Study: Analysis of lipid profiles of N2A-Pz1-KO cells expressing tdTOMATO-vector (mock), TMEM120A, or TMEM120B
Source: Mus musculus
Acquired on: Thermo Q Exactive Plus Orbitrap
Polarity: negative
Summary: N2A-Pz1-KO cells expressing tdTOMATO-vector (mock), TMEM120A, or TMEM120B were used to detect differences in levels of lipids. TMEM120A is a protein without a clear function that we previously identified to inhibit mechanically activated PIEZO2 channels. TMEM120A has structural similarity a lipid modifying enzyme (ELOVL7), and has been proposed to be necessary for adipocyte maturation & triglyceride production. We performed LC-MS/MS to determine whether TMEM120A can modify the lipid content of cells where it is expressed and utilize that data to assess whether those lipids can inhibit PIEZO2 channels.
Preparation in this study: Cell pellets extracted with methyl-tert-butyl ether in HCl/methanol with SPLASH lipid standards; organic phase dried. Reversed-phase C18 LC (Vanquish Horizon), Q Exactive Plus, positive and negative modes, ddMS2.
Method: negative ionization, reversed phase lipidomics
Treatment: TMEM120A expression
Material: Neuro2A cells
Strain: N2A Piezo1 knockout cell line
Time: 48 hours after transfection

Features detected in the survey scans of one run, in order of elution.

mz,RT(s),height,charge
239.095,1299,3.9e4,-
239.096,1302,5.3e4,-
529.273,1302,5.2e4,-
286.039,1304,1.3e5,-
263.041,1304,1.3e5,-
372.988,1305,5.1e4,-
286.039,1306,1.1e5,1
509.975,1306,4.6e4,-
487.013,1306,4.5e4,-
239.096,1308,5.5e4,-
286.003,1309,4.3e4,-
427.047,1309,4.6e4,-
241.217,1310,1.6e5,-
219.007,1310,5.4e4,-
392.975,1311,5.4e4,-
288.010,1312,1.8e5,-
286.039,1312,1.1e5,-
239.129,1313,5.7e4,-
286.039,1314,1.3e5,-
501.242,1315,6.3e4,-
286.039,1317,1.2e5,1
286.039,1319,1.2e5,1
283.953,1319,5.3e4,-
338.937,1320,4.5e4,-
271.020,1321,6.7e4,-
365.956,1322,9.4e4,-
424.997,1322,1.1e5,-
286.039,1322,1.1e5,-
483.152,1322,4.5e4,-
497.167,1325,2.1e5,1
507.000,1325,8.1e4,-
529.962,1325,4.2e4,-
239.129,1325,3.9e4,-
534.019,1325,7.9e4,-
447.959,1325,6.5e4,-
519.149,1326,1.1e5,1
375.985,1326,6.0e4,-
616.023,1326,4.5e4,-
225.995,1326,1.4e5,-
286.039,1326,1.0e5,-
